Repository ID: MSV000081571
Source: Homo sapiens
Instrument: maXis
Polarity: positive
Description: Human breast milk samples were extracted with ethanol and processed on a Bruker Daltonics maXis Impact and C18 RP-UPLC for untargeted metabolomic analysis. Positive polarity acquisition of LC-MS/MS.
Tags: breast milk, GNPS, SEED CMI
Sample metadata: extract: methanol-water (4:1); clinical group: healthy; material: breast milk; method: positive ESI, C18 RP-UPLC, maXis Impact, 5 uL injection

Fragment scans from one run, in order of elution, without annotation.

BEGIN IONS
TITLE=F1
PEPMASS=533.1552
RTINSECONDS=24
161.029 3
182.033 20
191.038 29
192.041 3
200.044 28
242.052 3
261.026 9
263.059 23
272.065 47
279.038 10
281.070 31
321.048 14
332.084 5
344.087 12
353.090 44
354.092 3
362.097 100
363.097 10
END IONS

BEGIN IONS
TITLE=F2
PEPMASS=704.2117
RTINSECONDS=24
145.050 4
163.059 12
272.065 2
325.114 5
353.091 3
362.096 24
363.098 2
365.105 100
366.109 7
END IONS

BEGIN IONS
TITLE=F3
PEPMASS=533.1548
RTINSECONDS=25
173.028 4
176.033 4
182.034 27
191.039 61
200.044 26
209.049 7
261.027 10
263.059 27
272.064 52
279.037 11
281.069 33
321.050 16
332.089 4
344.085 18
353.091 38
354.094 5
362.096 100
363.062 4
END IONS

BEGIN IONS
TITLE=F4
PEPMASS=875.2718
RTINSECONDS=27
353.092 5
362.097 100
363.098 7
364.096 3
533.156 11
533.661 5
534.156 3
END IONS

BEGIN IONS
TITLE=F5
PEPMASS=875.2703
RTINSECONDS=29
353.091 6
362.096 100
363.097 9
364.094 3
533.152 12
533.654 5
534.155 3
END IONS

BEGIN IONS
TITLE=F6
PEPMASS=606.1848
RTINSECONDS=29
191.037 23
200.043 38
263.056 17
264.066 40
272.064 52
273.072 9
281.069 39
321.050 8
344.085 19
353.094 52
355.083 9
362.098 93
363.099 20
365.102 8
423.081 8
435.125 100
436.135 9
483.098 9
END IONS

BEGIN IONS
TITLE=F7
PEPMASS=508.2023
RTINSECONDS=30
97.025 2
103.053 5
107.047 3
120.080 100
121.084 8
128.043 2
131.050 6
145.047 4
149.059 5
150.057 2
163.063 2
166.086 75
167.088 6
279.038 2
365.104 29
366.134 2
END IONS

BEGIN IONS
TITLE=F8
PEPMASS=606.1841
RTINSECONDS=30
155.025 6
191.039 29
200.044 20
242.067 7
263.063 25
264.065 25
272.064 27
279.039 8
281.068 18
321.050 9
344.086 11
345.097 7
353.092 50
362.097 100
363.100 7
423.086 7
435.125 67
436.127 11
END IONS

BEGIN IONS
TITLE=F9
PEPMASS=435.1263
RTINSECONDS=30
91.038 13
161.028 19
170.995 12
182.033 55
191.039 100
200.044 50
201.003 18
219.017 14
237.024 20
261.030 42
263.057 18
264.064 15
272.065 34
279.042 26
281.069 45
321.050 12
353.092 36
362.096 50
END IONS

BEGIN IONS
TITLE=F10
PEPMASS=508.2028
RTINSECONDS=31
85.030 2
107.049 3
120.080 100
121.083 6
131.052 2
145.053 2
149.060 5
166.086 54
167.087 3
203.056 2
305.089 2
362.093 2
365.103 19
END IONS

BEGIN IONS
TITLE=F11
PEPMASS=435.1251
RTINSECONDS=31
144.023 12
161.027 26
170.034 16
182.033 90
189.008 19
191.038 100
200.045 29
212.037 19
261.028 73
263.064 32
272.065 41
279.038 52
281.068 19
321.049 33
322.049 13
332.092 12
344.082 16
362.096 35
END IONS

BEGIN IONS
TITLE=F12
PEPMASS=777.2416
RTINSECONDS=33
263.059 4
264.064 8
272.065 12
278.005 4
281.069 6
295.010 4
337.020 4
353.091 22
362.098 72
363.095 5
364.089 5
397.042 7
415.055 6
426.122 6
433.022 20
435.023 4
435.127 100
436.131 11
END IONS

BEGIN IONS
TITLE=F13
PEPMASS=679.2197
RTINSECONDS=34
337.104 10
362.099 3
365.105 100
366.108 12
367.116 2
END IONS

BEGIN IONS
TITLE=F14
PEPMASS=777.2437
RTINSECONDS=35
272.069 6
276.998 12
281.071 3
337.020 8
344.084 7
353.099 6
362.095 50
365.100 4
379.030 5
397.040 7
398.043 4
415.052 4
433.015 23
434.025 5
435.010 6
435.125 100
436.126 14
606.183 4
END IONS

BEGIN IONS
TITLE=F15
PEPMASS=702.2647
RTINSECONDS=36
97.029 2
127.037 3
145.049 10
163.059 30
164.064 3
200.045 3
204.086 2
263.057 3
272.066 8
281.069 11
321.056 2
325.114 18
343.121 5
344.088 3
353.091 18
362.097 100
363.096 6
365.103 17
END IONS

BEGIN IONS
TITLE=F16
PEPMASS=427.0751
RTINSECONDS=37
98.975 8
135.010 5
143.006 6
158.998 9
170.995 14
179.022 6
185.011 15
189.007 14
201.007 11
213.007 5
219.015 13
231.016 5
237.027 9
261.030 50
279.036 100
280.046 9
297.056 5
365.111 7
END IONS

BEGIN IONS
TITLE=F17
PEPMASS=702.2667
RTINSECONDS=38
97.027 3
127.039 5
145.051 6
163.059 33
164.063 3
181.072 2
191.037 5
261.032 3
263.059 3
272.064 9
281.069 3
325.113 15
343.125 4
344.083 3
353.091 13
362.097 100
363.099 6
365.104 27
END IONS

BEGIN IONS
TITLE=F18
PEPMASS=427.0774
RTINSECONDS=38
98.985 15
170.994 13
177.009 19
185.018 9
189.009 33
194.996 12
195.019 11
213.007 12
219.015 19
231.021 9
237.026 14
243.015 10
261.028 62
272.065 12
279.038 100
280.039 15
290.016 9
321.049 12
END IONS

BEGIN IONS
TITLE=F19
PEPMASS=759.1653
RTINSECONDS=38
261.029 8
279.039 26
321.051 63
365.106 13
385.066 6
417.051 28
419.044 17
422.064 6
435.056 39
436.058 6
437.053 12
483.102 100
484.107 9
485.112 6
543.115 9
603.147 43
604.141 8
724.180 7
END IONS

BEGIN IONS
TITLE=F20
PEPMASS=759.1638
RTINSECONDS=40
261.020 19
279.039 49
321.051 55
322.052 9
365.107 10
393.085 6
417.050 49
419.045 17
435.053 48
482.493 6
483.103 100
484.109 10
485.118 7
511.985 6
525.148 6
603.143 59
604.153 12
731.608 6
END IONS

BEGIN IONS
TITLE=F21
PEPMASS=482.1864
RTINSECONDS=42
140.069 100
141.071 10
182.032 8
196.991 7
201.009 14
207.020 8
208.036 7
216.016 7
243.035 8
247.048 15
251.096 9
273.003 7
277.964 9
279.039 14
287.991 7
289.015 8
313.208 8
337.100 8
END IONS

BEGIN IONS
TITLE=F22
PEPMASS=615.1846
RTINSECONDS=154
146.069 3
158.985 3
227.055 3
229.006 3
259.008 3
279.098 3
301.072 22
337.104 100
338.106 22
339.112 8
360.024 3
385.998 3
404.988 3
410.451 3
412.120 3
516.919 3
525.184 3
528.036 3
END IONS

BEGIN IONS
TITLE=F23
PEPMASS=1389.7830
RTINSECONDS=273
183.148 89
185.165 46
211.142 55
213.160 57
226.117 29
310.212 100
311.218 25
354.175 51
395.303 20
423.296 50
424.299 21
453.245 37
552.316 42
974.599 17
1336.497 22
1336.753 19
1336.986 19
1389.786 67
END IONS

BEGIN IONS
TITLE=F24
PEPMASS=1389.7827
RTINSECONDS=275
183.149 43
185.164 16
211.145 17
212.147 26
213.162 42
226.120 17
310.211 100
354.177 52
395.297 21
423.296 54
453.245 35
552.313 40
762.436 15
1044.584 18
1336.485 20
1336.747 15
1337.003 30
1389.783 59
END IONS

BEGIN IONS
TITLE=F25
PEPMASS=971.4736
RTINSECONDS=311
155.116 21
166.087 23
183.147 57
197.128 22
198.123 29
211.143 32
226.118 100
231.114 23
310.212 21
323.166 28
325.189 22
354.181 33
436.252 22
438.310 27
511.281 25
624.365 35
777.440 22
862.470 22
END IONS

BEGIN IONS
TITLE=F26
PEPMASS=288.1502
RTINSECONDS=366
98.986 10
116.974 5
130.888 5
169.018 5
169.048 5
171.033 5
175.018 7
193.042 5
211.099 18
229.107 30
233.105 5
247.086 7
247.120 73
247.303 5
249.910 5
265.131 100
266.137 7
283.148 7
END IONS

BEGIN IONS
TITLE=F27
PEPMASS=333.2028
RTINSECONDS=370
91.052 6
105.035 23
138.003 7
149.059 100
149.092 10
150.063 30
167.030 7
170.989 8
211.096 7
225.043 10
229.114 10
247.127 9
265.133 24
294.904 7
311.116 6
313.207 10
317.181 6
331.216 18
END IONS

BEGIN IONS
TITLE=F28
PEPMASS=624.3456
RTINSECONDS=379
337.272 4
393.971 3
455.983 2
475.995 2
477.989 4
540.005 12
558.016 5
622.028 100
END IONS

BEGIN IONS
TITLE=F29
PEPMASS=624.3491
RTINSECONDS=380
331.952 2
337.274 3
393.969 5
455.987 2
475.994 3
477.990 5
540.003 12
541.008 3
558.016 5
622.029 100
END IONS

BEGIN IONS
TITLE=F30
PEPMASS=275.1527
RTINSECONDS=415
84.958 2
93.069 2
109.066 2
111.014 2
135.094 2
138.994 1
153.022 2
155.010 2
158.025 1
176.093 2
193.114 2
204.026 2
213.022 1
239.135 18
240.142 3
257.141 20
258.147 3
275.153 100
END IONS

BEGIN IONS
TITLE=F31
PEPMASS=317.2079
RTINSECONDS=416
105.035 10
144.996 4
160.110 2
175.991 2
193.079 3
207.056 3
239.131 14
240.131 4
257.143 24
258.145 3
275.154 100
276.157 9
277.157 3
293.165 33
293.209 2
294.167 6
311.176 10
317.204 6
END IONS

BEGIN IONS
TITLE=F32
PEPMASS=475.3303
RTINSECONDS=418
239.132 10
257.140 17
258.145 4
275.153 100
276.156 10
277.151 2
293.163 48
294.169 5
311.175 6
457.321 3
END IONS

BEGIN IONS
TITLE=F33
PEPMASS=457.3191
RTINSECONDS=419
239.131 14
240.134 4
257.144 26
275.153 100
276.157 11
277.183 6
293.163 46
294.168 5
311.173 5
END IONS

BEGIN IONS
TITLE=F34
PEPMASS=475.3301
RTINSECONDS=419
239.131 17
240.136 3
257.141 28
275.151 100
276.155 11
293.163 57
294.168 7
311.179 4
457.324 3
END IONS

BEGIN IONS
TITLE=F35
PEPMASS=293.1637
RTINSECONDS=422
139.010 2
149.019 2
159.116 2
188.986 2
205.129 3
218.085 2
224.125 2
239.129 16
240.132 4
257.143 24
258.146 2
259.154 2
273.117 2
275.152 100
276.155 8
277.162 5
291.168 2
293.166 38
END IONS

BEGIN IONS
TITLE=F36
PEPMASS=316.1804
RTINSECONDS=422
105.031 9
108.019 4
111.118 4
120.023 4
121.073 4
148.961 4
149.060 18
151.019 5
166.028 4
239.134 7
257.143 26
258.145 5
271.097 8
275.154 100
276.164 4
293.164 27
294.159 4
298.165 4
END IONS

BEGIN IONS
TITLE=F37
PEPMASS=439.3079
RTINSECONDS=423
140.079 6
161.963 8
207.093 7
238.054 5
239.134 26
252.080 6
257.143 29
258.145 7
275.151 100
276.152 10
277.159 6
293.162 60
294.118 6
294.164 6
309.136 8
339.222 5
382.171 10
399.807 6
END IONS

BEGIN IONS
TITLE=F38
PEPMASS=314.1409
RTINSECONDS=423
79.056 6
105.036 13
121.096 5
149.059 24
178.060 5
206.999 4
207.085 4
239.132 29
255.108 6
257.143 24
258.137 4
259.147 6
271.099 7
275.153 100
276.151 5
291.123 9
293.162 49
294.160 6
END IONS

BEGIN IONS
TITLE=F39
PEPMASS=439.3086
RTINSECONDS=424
142.988 6
162.046 5
185.008 5
189.041 5
191.000 6
218.964 5
239.133 25
251.040 5
257.146 13
275.123 13
275.156 100
276.163 6
277.153 6
279.148 5
293.164 34
297.186 5
321.018 9
437.186 6
END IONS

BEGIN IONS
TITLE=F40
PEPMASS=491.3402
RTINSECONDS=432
149.135 3
197.015 3
216.977 3
265.147 23
283.159 77
284.161 10
285.159 3
285.186 2
301.169 100
302.169 9
314.998 3
321.956 2
332.136 3
342.210 2
363.190 3
387.107 2
398.027 3
489.088 3
END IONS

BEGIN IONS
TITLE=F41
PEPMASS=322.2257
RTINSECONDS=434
112.030 12
116.993 8
131.004 14
134.999 10
149.014 20
167.024 12
189.040 8
223.050 12
265.143 6
267.161 15
283.160 9
285.172 21
285.241 6
286.172 6
299.127 7
301.172 11
303.184 100
304.188 10
END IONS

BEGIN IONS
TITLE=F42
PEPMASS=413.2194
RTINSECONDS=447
116.967 7
133.973 6
216.928 8
217.058 6
238.053 6
241.067 7
266.986 7
272.123 8
277.092 6
293.176 35
299.927 6
301.159 7
309.173 8
311.189 100
313.200 11
329.198 68
339.213 9
355.215 10
END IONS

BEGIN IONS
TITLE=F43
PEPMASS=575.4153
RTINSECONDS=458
163.120 7
205.121 6
237.020 6
247.224 6
256.089 8
259.105 10
270.900 6
300.999 6
309.169 6
338.863 6
356.245 6
404.440 8
410.106 6
446.898 8
461.872 7
476.431 6
502.907 6
575.414 100
END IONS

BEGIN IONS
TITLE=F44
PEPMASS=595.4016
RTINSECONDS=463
301.199 2
317.179 83
318.181 15
319.184 2
335.190 100
336.192 25
353.199 3
END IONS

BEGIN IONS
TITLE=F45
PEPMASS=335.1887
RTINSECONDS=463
131.000 8
140.984 17
157.013 9
161.013 7
165.007 6
166.999 8
167.037 7
170.992 10
174.990 18
185.011 13
189.009 14
191.007 7
201.003 7
297.133 8
317.178 89
318.186 15
333.154 11
335.191 100
END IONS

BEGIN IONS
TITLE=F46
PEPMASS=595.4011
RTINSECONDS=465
317.179 78
318.181 11
319.193 3
335.188 100
336.194 29
337.195 4
353.203 5
END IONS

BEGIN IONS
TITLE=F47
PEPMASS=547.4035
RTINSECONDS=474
293.178 22
294.185 6
311.189 97
312.193 19
313.191 4
329.200 100
330.205 25
331.207 3
331.224 3
END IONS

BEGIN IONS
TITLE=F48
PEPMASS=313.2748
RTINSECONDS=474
105.032 16
146.995 14
149.061 17
159.067 9
161.093 9
176.984 10
185.010 11
189.006 18
191.007 10
219.216 8
247.191 8
253.007 8
291.168 8
293.180 34
294.178 19
296.173 8
297.171 17
311.191 100
END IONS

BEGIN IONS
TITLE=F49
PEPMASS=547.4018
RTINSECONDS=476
175.998 2
189.007 2
191.001 2
291.164 2
293.180 23
294.180 4
295.216 2
311.188 100
312.191 12
329.199 85
330.203 14
331.219 5
352.216 3
529.479 3
END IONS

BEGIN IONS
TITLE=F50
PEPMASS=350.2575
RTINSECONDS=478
105.036 11
109.099 12
118.999 8
131.000 11
149.011 13
153.018 11
167.024 34
223.046 16
239.235 12
257.249 9
295.195 29
296.197 10
307.121 8
313.204 44
313.272 10
329.200 12
331.216 100
332.218 23
END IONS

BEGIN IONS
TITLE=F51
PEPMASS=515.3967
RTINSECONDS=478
112.030 28
131.001 28
167.023 16
223.046 57
231.143 36
239.233 11
240.147 10
295.195 26
313.203 38
313.272 15
331.215 72
332.214 11
349.227 15
350.259 100
350.757 22
387.241 59
388.246 12
405.254 16
END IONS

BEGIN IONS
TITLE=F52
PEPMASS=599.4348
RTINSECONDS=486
319.194 18
320.199 4
321.226 2
337.205 100
338.207 16
339.207 3
355.214 18
356.222 3
END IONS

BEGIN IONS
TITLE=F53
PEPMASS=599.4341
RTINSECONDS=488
319.194 23
320.195 5
337.205 100
338.210 18
339.210 2
355.216 19
356.222 5
END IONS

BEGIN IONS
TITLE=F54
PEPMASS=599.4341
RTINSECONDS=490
319.195 27
320.199 6
337.204 100
338.209 21
355.214 19
356.217 5
END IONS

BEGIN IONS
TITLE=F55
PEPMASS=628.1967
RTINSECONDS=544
223.064 73
224.064 12
225.044 44
226.041 11
227.038 14
266.997 14
281.048 22
285.014 45
286.011 22
299.062 52
300.062 17
303.025 16
355.070 100
356.072 35
357.067 14
359.030 39
371.100 20
373.085 12
END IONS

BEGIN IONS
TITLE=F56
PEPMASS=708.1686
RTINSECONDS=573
176.135 8
223.068 12
223.089 8
224.063 10
225.044 10
226.058 14
227.034 15
283.040 9
301.062 25
302.057 10
357.065 37
358.067 31
361.031 18
362.025 16
373.094 11
374.101 8
482.224 9
708.174 100
END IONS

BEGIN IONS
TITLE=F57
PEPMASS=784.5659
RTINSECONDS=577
104.131 5
116.083 8
157.105 5
159.135 5
175.140 7
184.073 100
233.176 6
234.180 6
291.219 6
313.204 7
389.246 16
447.290 12
506.343 7
603.533 11
621.423 5
679.462 5
680.479 5
737.496 12
END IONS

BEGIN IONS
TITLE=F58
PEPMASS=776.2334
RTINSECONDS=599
167.055 14
223.064 44
225.044 23
281.052 14
285.010 35
297.080 16
299.064 63
300.065 18
341.020 18
355.071 100
356.072 33
357.072 13
359.030 53
371.102 36
372.102 13
373.082 12
429.089 31
430.096 13
END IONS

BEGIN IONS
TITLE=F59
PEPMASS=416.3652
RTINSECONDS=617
93.072 4
109.064 5
115.965 8
125.091 6
135.080 8
149.095 6
150.069 36
151.074 100
151.176 5
152.081 11
173.100 4
176.121 4
177.091 14
181.027 6
191.110 15
205.123 7
276.270 5
416.362 35
END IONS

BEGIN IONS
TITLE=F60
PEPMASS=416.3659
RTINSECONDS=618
105.032 5
107.050 8
135.119 4
136.036 6
138.065 5
150.065 16
151.074 100
151.990 5
152.082 10
159.079 6
165.087 4
177.091 8
178.101 8
191.108 29
192.113 12
355.082 4
372.234 4
416.368 45
END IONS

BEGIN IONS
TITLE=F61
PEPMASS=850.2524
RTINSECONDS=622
167.056 10
223.064 29
225.049 10
281.048 12
285.008 15
299.066 45
300.067 12
303.028 14
355.070 100
356.071 36
357.068 19
359.031 52
361.029 10
371.102 30
372.103 13
373.085 16
429.093 20
445.120 11
END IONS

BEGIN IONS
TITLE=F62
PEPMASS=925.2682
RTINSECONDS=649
223.066 18
266.999 12
281.051 13
285.012 12
299.059 35
300.061 19
341.022 14
355.072 100
357.072 26
359.030 46
360.027 21
371.107 35
372.098 17
429.082 23
430.080 18
431.093 12
445.118 16
922.002 11
END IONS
